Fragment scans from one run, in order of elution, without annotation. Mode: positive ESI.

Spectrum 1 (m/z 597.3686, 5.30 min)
high [over 25%]: [103.074 117.088 147.103 595.338]
mid [5 to 25%]: [87.047 133.083 135.102 173.108 175.076 175.129 191.129 199.168 203.122 245.168 277.849 280.110 293.203 297.196 332.884 351.814 362.836 496.806 514.306 519.789 564.852 574.219 595.044 595.840]

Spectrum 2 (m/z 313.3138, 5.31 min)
high [over 25%]: [268.260]
mid [5 to 25%]: [106.086 149.060 155.106 193.123 195.083 213.953 227.114 236.085 248.900 249.102 254.883 255.909 268.296 269.262 271.918 295.224 302.017 302.919 311.250]
low [up to 5%]: [253.836 294.893]

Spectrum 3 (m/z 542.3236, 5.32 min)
high [over 25%]: [542.330]
mid [5 to 25%]: [103.074 117.089 147.099 148.103 191.129 322.885 429.339 430.326 465.259 539.325 539.827 540.353]
low [up to 5%]: [131.105 133.082 145.121 180.101 251.181 258.084 264.885 288.140 318.203 429.826 446.061 446.849 475.831 499.520 507.481]

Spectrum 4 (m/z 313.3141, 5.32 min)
high [over 25%]: [268.263]
mid [5 to 25%]: [143.109 259.910 269.261 286.103 294.920 295.210 311.220]
low [up to 5%]: [172.826 231.937 241.073 287.885 290.893 295.021 298.683 311.246]

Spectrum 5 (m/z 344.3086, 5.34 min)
high [over 25%]: [308.294 309.295 326.303]
mid [5 to 25%]: [96.087 173.057 183.176 218.121 225.213 240.227 246.128 247.107 258.009 259.182 269.262 277.913 278.281 279.299 291.278 304.861 306.267 310.326 317.918 325.879 328.317 337.193 342.204 342.359 342.386]

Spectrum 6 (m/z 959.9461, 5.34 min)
high [over 25%]: [174.123 193.118 231.018 271.874 336.191 364.203 378.774 499.250 525.245 536.173 570.424 613.111 629.127 663.438 680.059 716.902 722.663 723.349 769.320 782.675 790.654 797.962 807.456 810.617 811.003 828.988 939.620 957.980]

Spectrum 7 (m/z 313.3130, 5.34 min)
high [over 25%]: [268.261]
mid [5 to 25%]: [124.072 257.116 258.860 266.885 268.317 269.261 269.282 294.925 299.901 311.237]
low [up to 5%]: [295.074]

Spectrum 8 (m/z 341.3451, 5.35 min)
high [over 25%]: [268.261]
mid [5 to 25%]: [133.068 134.093 145.097 189.078 263.082 268.871 269.270 295.370 308.295 312.941 321.008 325.248 326.295 330.382]
low [up to 5%]: [199.166 234.027 240.872]

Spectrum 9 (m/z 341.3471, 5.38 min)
high [over 25%]: [268.262 341.349]
mid [5 to 25%]: [93.058 161.105 190.087 193.007 199.171 211.085 233.104 236.865 259.914 269.263 274.869 290.121 308.287 329.884 339.107]
low [up to 5%]: [198.133 215.056 235.072 263.079 264.080 273.986 308.330 310.833 317.135 326.303 339.186]

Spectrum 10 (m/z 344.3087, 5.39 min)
high [over 25%]: [276.270 278.285 308.292 309.296 326.304 344.313]
mid [5 to 25%]: [95.015 96.088 123.129 189.165 190.078 206.152 225.224 235.078 240.210 240.233 242.246 266.918 269.253 288.267 290.304 291.265 300.206 305.884 308.908 320.391 327.265 342.361]

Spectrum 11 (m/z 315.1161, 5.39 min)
high [over 25%]: [149.059]
mid [5 to 25%]: [105.035 107.085 150.060 268.257 313.318]
low [up to 5%]: [126.865 141.125 149.116 173.117 217.216 222.877 252.908 313.133 313.197]

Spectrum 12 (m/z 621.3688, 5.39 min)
high [over 25%]: [87.081 197.009 233.075 275.100 289.940 314.824 321.222 324.345 339.111 352.938 361.864 368.891 389.096 407.866 446.836 468.839 476.315 497.094 499.295 506.904 546.832 585.817 600.522 604.256 609.294 619.200 619.242 619.401]

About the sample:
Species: Homo sapiens
Instrument: maXis
Sample: method: C18 reverse phase, ESI positive, maXis; clinical group: healthy; extract: ethanol-water 1:1; material: facial skin swab
Dataset: Shiseido skin samples
Keywords: skin, beauty products
Accession: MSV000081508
